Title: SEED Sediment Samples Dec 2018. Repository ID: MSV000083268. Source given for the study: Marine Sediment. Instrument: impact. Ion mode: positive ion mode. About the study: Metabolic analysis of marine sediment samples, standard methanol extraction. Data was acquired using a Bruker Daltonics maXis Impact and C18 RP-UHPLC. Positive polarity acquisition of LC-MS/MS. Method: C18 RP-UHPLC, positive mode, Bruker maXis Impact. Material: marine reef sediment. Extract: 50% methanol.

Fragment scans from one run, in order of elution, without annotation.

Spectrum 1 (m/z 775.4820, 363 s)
strong (>30%): 775.482
medium (5-30%): 89.064 323.260 772.452 773.452

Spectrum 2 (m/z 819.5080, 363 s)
strong (>30%): 819.506
medium (5-30%): 158.963 323.255 816.475 817.414 817.463
weak (<5%): 321.239 324.260

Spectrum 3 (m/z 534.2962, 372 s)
strong (>30%): 137.132 149.023 166.050 448.222
medium (5-30%): 148.039 154.160 284.167 302.177 449.228 466.235

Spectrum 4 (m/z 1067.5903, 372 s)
strong (>30%): 1067.586
medium (5-30%): 302.176 448.224 466.234 602.362 603.363 748.409 766.423 902.542
weak (<5%): 449.211

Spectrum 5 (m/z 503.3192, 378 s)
strong (>30%): 503.320
weak (<5%): 281.051 299.062 326.855

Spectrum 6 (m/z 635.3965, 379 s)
strong (>30%): 635.399
weak (<5%): 133.087 226.950 307.263 357.143 393.205 569.320 633.355

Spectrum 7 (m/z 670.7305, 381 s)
strong (>30%): 670.730
medium (5-30%): 133.085 307.264 626.705 627.369 652.126
weak (<5%): 652.637 656.051 668.737

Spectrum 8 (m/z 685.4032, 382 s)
strong (>30%): 685.404
medium (5-30%): 133.085 307.263 641.374 683.402 683.732
weak (<5%): 89.061 177.111 308.261 481.263

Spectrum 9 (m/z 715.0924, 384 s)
strong (>30%): 715.087
medium (5-30%): 307.263 670.724 671.400 712.750
weak (<5%): 89.061 133.084 525.285 671.064 696.161

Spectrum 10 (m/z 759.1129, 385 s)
strong (>30%): 759.112
medium (5-30%): 89.062 133.085 140.068 307.264 701.416 714.763 715.087 756.779 757.102

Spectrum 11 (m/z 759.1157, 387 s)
strong (>30%): 759.113
medium (5-30%): 177.113 307.262 308.268 714.750 715.084 715.426 729.175 756.773 757.459

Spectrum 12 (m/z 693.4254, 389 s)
strong (>30%): 693.422
medium (5-30%): 307.262 690.081 690.408 690.744 691.078
weak (<5%): 89.061 177.113 308.262 691.413

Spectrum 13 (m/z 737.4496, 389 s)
strong (>30%): 737.447
medium (5-30%): 307.262
weak (<5%): 89.061 133.087 308.268 734.099 734.434 734.776 734.933 735.101

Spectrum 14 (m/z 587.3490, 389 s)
strong (>30%): 587.347
medium (5-30%): 89.061 307.264 583.849 584.350 584.846 585.347
weak (<5%): 133.099 177.110 543.323

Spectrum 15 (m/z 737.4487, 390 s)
strong (>30%): 737.447
medium (5-30%): 307.263
weak (<5%): 89.060 133.085 177.112 308.267 734.097 734.433 734.766 735.435

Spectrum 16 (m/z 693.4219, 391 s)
strong (>30%): 693.420
medium (5-30%): 307.261 690.073 690.409 690.744 691.076
weak (<5%): 133.086 646.049 646.383 691.413

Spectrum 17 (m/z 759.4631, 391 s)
strong (>30%): 759.459
medium (5-30%): 307.263
weak (<5%): 89.061 133.086 177.113 308.266 693.421 693.926 756.452 756.956

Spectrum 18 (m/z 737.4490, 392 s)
strong (>30%): 737.447
medium (5-30%): 307.263
weak (<5%): 89.061 133.086 177.112 308.267 734.101 734.435 734.770 734.936

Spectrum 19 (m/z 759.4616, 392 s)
strong (>30%): 759.460
medium (5-30%): 307.263
weak (<5%): 89.061 133.086 177.111 308.266 693.424 693.922 756.953 757.450

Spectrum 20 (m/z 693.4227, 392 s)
strong (>30%): 693.421
medium (5-30%): 307.263 690.075 690.410 690.745 691.076
weak (<5%): 133.086 308.266 646.380 691.413

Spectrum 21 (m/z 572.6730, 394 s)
strong (>30%): 572.671
medium (5-30%): 133.087 307.261 570.663
weak (<5%): 89.062 308.267 349.184 437.237 525.287 571.003

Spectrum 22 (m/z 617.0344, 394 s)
strong (>30%): 617.031
medium (5-30%): 307.263 475.992 477.991 540.006 558.021
weak (<5%): 393.971 415.976 455.987 614.692

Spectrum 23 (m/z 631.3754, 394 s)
strong (>30%): 631.373
medium (5-30%): 307.263 587.347 628.389
weak (<5%): 133.086 308.267 569.323 587.683 627.881 629.370

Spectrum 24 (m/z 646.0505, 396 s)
strong (>30%): 646.048
medium (5-30%): 133.085 213.184 307.264 602.018 602.360 602.695 644.006 644.381
weak (<5%): 371.167

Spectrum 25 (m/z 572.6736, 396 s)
strong (>30%): 572.672
medium (5-30%): 307.262 371.164 372.164 569.322 570.314

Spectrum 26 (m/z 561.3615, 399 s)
strong (>30%): 561.360
medium (5-30%): 90.977 371.164 558.329 559.321

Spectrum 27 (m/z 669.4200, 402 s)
strong (>30%): 669.420
medium (5-30%): 307.262 308.266 634.897
weak (<5%): 200.949 226.948 634.389 635.396 666.396 666.894

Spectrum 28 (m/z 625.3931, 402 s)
strong (>30%): 622.029
medium (5-30%): 540.005 623.032 625.392
weak (<5%): 393.972 455.988 475.993 477.990 541.010 558.018

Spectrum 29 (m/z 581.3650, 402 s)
strong (>30%): 581.367
medium (5-30%): 307.266
weak (<5%): 308.273 578.009

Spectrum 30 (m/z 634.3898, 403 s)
strong (>30%): 634.390
medium (5-30%): 307.263
weak (<5%): 89.060 133.087 308.268 577.336 577.846 631.381 631.881

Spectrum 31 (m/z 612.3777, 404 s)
strong (>30%): 612.377
medium (5-30%): 307.263
weak (<5%): 89.061 133.085 308.269 546.339 555.322 609.367

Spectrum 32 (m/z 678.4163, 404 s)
strong (>30%): 678.416
medium (5-30%): 307.263 612.376 612.881
weak (<5%): 133.086 308.268 343.223 613.382 621.866 675.413

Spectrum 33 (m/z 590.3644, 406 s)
strong (>30%): 590.363
medium (5-30%): 307.263
weak (<5%): 81.071 89.061 133.086 308.264 524.323 525.331 573.356 587.357

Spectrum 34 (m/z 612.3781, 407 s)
strong (>30%): 612.377
weak (<5%): 89.061 95.086 133.086 307.262 308.267 546.335 546.841 609.364

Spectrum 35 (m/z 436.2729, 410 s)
strong (>30%): 436.270
medium (5-30%): 307.262
weak (<5%): 81.072 95.086

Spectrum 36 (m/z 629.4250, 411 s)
strong (>30%): 629.420
medium (5-30%): 227.201
weak (<5%): 133.087 177.114 228.203 626.374 627.374

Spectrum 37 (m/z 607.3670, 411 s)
strong (>30%): 607.366
medium (5-30%): 227.200
weak (<5%): 89.061 133.087 228.203 307.263 308.270 541.327 541.827

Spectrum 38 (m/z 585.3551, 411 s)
strong (>30%): 585.353
medium (5-30%): 227.201
weak (<5%): 133.086 228.205

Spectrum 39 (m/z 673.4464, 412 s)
strong (>30%): 673.449
medium (5-30%): 607.369
weak (<5%): 158.967 200.954 226.954 227.202 541.338 607.865 608.375 671.410

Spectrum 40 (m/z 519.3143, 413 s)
strong (>30%): 519.314
medium (5-30%): 227.200
weak (<5%): 89.061 133.087 228.204

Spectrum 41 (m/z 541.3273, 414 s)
strong (>30%): 541.327
medium (5-30%): 227.200
weak (<5%): 133.086 228.206 431.262 453.275 475.288 475.789 476.290 483.269

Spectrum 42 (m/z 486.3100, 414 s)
strong (>30%): 227.200
medium (5-30%): 228.204 453.274
weak (<5%): 89.060 133.086 177.111 289.160 333.188 377.214 453.774

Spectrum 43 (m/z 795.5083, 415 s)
strong (>30%): 795.509
weak (<5%): 795.886 795.984

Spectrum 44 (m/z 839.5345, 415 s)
strong (>30%): 839.535
weak (<5%): 227.200

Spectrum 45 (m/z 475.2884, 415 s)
strong (>30%): 227.201 475.288
medium (5-30%): 228.205
weak (<5%): 133.087 174.069 183.171 229.205 472.277 472.782 473.344

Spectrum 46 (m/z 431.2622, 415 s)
strong (>30%): 227.201 431.261
medium (5-30%): 89.061 174.072 228.204
weak (<5%): 133.087 196.085 218.098 428.253 428.752

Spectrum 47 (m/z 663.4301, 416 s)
strong (>30%): 663.431
weak (<5%): 463.253

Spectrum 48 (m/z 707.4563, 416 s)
strong (>30%): 707.457
weak (<5%): 707.812 707.904

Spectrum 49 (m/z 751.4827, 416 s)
strong (>30%): 751.482

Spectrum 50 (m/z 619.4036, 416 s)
strong (>30%): 619.405
weak (<5%): 419.226

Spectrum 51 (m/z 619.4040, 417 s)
strong (>30%): 619.405
weak (<5%): 419.226

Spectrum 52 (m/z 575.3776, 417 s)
strong (>30%): 575.379
weak (<5%): 375.200

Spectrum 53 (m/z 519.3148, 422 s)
strong (>30%): 519.312
medium (5-30%): 128.952 227.199 297.258 419.227 481.271 517.337 517.372

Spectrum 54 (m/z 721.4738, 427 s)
strong (>30%): 721.469
weak (<5%): 216.922 307.266 719.480

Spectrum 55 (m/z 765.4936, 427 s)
strong (>30%): 765.498
medium (5-30%): 307.265
weak (<5%): 226.953 343.218 735.385 763.109 763.456 763.524

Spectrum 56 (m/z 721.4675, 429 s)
strong (>30%): 721.470
medium (5-30%): 719.484
weak (<5%): 200.956 307.265 310.923 326.901 718.439 718.753 719.431

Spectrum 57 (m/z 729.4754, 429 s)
strong (>30%): 729.477
weak (<5%): 90.977 158.963 226.951 227.202 708.759 727.448 727.778 727.948

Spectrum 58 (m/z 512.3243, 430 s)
strong (>30%): 512.325
weak (<5%): 128.953 227.199 287.069 509.816

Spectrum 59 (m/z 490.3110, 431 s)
strong (>30%): 490.311
medium (5-30%): 90.978 265.080 487.321 488.326
weak (<5%): 82.947 133.088 158.962 185.117 303.233

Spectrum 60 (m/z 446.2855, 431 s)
strong (>30%): 446.285
medium (5-30%): 443.286 443.334
weak (<5%): 128.953 444.299

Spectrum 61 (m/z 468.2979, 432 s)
strong (>30%): 468.298
medium (5-30%): 200.950 465.791

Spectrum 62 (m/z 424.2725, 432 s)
strong (>30%): 424.270
medium (5-30%): 220.934 324.326

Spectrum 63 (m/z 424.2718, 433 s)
strong (>30%): 424.272
medium (5-30%): 90.978 128.953 324.327

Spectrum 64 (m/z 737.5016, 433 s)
strong (>30%): 737.502
weak (<5%): 737.378

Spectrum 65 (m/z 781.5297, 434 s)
strong (>30%): 781.529
weak (<5%): 200.951 226.952 738.093 738.438 738.775

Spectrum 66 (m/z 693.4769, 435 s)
strong (>30%): 693.476
weak (<5%): 216.922 226.950

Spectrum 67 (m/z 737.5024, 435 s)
strong (>30%): 737.504
weak (<5%): 89.058 158.963 200.951 307.260 694.068 694.405 694.738 712.085 735.519

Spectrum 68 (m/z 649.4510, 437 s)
strong (>30%): 649.451
medium (5-30%): 200.951 613.374
weak (<5%): 128.955 612.382

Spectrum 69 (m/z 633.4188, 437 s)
strong (>30%): 633.418
weak (<5%): 90.978 158.965 226.953 631.387

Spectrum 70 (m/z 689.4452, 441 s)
strong (>30%): 689.445
medium (5-30%): 226.950 307.269 664.732 665.059 665.403 687.432 687.940

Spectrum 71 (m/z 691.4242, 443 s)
strong (>30%): 689.445 691.426
medium (5-30%): 216.924 226.953 669.392 669.728 670.069 688.429
weak (<5%): 341.209 689.889

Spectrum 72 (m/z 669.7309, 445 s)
strong (>30%): 669.729
medium (5-30%): 625.371 625.706 626.044
weak (<5%): 90.976 144.074 200.950 307.263 657.357 666.424

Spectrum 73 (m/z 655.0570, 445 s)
strong (>30%): 655.055
medium (5-30%): 610.691 611.023 611.365
weak (<5%): 200.953 307.263 612.033 651.394 651.915 653.390

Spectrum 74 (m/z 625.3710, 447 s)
strong (>30%): 622.028
medium (5-30%): 540.006 623.032 625.369
weak (<5%): 393.968 455.987 475.995 477.988 541.009 558.015

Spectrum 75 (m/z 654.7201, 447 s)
strong (>30%): 654.719
medium (5-30%): 610.689 611.029 611.358
weak (<5%): 89.058 227.196 307.259 611.705 651.405

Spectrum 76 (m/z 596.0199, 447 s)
strong (>30%): 596.019
medium (5-30%): 307.263
weak (<5%): 133.086 200.952 551.987 552.331 569.319 592.847 593.359 594.342

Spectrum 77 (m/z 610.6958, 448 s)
strong (>30%): 610.694
medium (5-30%): 200.952 566.669 567.000
weak (<5%): 216.922 307.264 567.339 567.672 580.347 607.390

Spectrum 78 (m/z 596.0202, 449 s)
strong (>30%): 596.018
medium (5-30%): 563.359
weak (<5%): 200.953 307.265 551.990 552.659 558.332 558.840 563.860 592.845

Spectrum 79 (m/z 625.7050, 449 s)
strong (>30%): 622.028 623.031
medium (5-30%): 393.971 475.993 477.987 540.005 541.009 581.344 624.033 625.703

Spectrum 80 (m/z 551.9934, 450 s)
strong (>30%): 551.993
medium (5-30%): 519.333 519.834 548.824
weak (<5%): 89.061 133.087 307.267 437.234 481.263 514.807

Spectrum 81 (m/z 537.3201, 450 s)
strong (>30%): 537.318
medium (5-30%): 200.950
weak (<5%): 307.264 349.202 377.222 481.267 525.284 535.312

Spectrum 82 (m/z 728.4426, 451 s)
strong (>30%): 728.442
weak (<5%): 89.061 133.087 177.115 307.263 308.265 662.405 662.898 709.765 724.763

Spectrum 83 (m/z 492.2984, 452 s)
strong (>30%): 492.295
medium (5-30%): 265.082 331.169 490.354

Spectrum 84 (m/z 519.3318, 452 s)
strong (>30%): 519.332
weak (<5%): 128.953

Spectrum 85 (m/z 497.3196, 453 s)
strong (>30%): 497.319
weak (<5%): 90.977 103.078 158.964 226.948 495.273

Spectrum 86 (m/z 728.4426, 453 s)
strong (>30%): 728.443
weak (<5%): 226.951 255.233 307.263 662.399 662.902 663.410 709.416 710.094 725.433

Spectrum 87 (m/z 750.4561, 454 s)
strong (>30%): 750.453
medium (5-30%): 684.416 684.916
weak (<5%): 158.962 216.922 226.951 307.266 507.271 685.428 747.477

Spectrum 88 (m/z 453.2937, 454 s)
strong (>30%): 453.293
weak (<5%): 103.076 147.103

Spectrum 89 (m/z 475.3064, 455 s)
strong (>30%): 475.307
medium (5-30%): 200.952
weak (<5%): 216.922 472.294

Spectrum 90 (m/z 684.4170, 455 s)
strong (>30%): 684.417
medium (5-30%): 226.950 255.232
weak (<5%): 89.060 177.112 256.234 618.372 618.874 619.382 681.419

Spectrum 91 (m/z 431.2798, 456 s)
strong (>30%): 431.280
weak (<5%): 90.978 158.964 226.950 311.291

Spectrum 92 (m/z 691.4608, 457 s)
strong (>30%): 691.462
medium (5-30%): 226.952
weak (<5%): 200.948 216.922 288.926 305.249 420.889 688.399 688.466 689.419

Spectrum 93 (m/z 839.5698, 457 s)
strong (>30%): 839.571
weak (<5%): 226.950 362.921 772.465

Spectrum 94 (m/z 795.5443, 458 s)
strong (>30%): 795.544
weak (<5%): 794.480 794.982

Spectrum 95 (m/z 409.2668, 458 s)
strong (>30%): 409.267
medium (5-30%): 90.979 132.987

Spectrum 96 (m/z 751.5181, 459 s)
strong (>30%): 751.518
weak (<5%): 750.456 750.955

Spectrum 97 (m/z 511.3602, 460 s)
strong (>30%): 511.361
weak (<5%): 128.954 287.065 509.296

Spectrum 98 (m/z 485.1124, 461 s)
strong (>30%): 485.113
medium (5-30%): 90.978

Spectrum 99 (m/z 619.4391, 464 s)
strong (>30%): 619.440
medium (5-30%): 540.007
weak (<5%): 393.971 413.980 415.973 455.986 475.993 477.991 558.018

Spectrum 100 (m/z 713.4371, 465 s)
strong (>30%): 713.436
weak (<5%): 133.083 281.244 283.271 307.261 519.259 711.440 711.480 711.911

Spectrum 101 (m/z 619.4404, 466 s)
strong (>30%): 619.440
medium (5-30%): 540.007
weak (<5%): 331.954 393.972 413.978 415.972 455.987 475.994 477.989 558.019

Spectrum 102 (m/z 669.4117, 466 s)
strong (>30%): 669.411
weak (<5%): 133.086 200.952 283.265 307.263 667.441

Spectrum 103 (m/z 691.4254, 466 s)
strong (>30%): 691.423
medium (5-30%): 226.953 625.382
weak (<5%): 158.966 200.949 216.922 437.190 619.450 625.886 626.384

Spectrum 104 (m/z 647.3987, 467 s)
strong (>30%): 647.398
weak (<5%): 133.086 307.265 308.269

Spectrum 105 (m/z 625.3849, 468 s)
strong (>30%): 622.029 625.384
medium (5-30%): 540.006 623.032
weak (<5%): 393.971 455.987 475.994 477.991 541.009 558.017

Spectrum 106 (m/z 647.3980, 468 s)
strong (>30%): 647.398
medium (5-30%): 581.366 581.862
weak (<5%): 307.270 581.957 582.356 603.374 603.867 644.014

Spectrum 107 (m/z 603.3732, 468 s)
strong (>30%): 603.371
weak (<5%): 307.263

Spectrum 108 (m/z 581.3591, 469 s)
strong (>30%): 581.358
weak (<5%): 307.262

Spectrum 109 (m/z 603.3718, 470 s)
strong (>30%): 603.371
weak (<5%): 307.262 537.334

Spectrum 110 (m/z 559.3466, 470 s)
strong (>30%): 559.346
weak (<5%): 133.086 307.264

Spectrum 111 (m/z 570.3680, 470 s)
strong (>30%): 307.263 537.333 537.835
medium (5-30%): 538.335
weak (<5%): 95.087 177.114 275.145 308.269 538.850 539.339

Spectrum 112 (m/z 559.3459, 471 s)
strong (>30%): 559.345
weak (<5%): 307.263

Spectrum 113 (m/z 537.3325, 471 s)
strong (>30%): 537.332
weak (<5%): 307.264

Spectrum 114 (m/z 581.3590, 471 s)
strong (>30%): 581.359
medium (5-30%): 515.320
weak (<5%): 200.954 307.262 515.818 516.320 537.327

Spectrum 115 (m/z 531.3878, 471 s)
strong (>30%): 531.387
medium (5-30%): 200.948 307.263
weak (<5%): 81.073 89.062 95.086 133.088 308.268 393.210 481.270

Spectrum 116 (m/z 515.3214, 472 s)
strong (>30%): 515.319
weak (<5%): 89.061 95.085 133.088 307.263

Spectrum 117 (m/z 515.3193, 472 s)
strong (>30%): 515.319
weak (<5%): 307.262

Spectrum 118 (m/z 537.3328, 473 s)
strong (>30%): 537.332
weak (<5%): 109.103 200.950 307.260 471.293
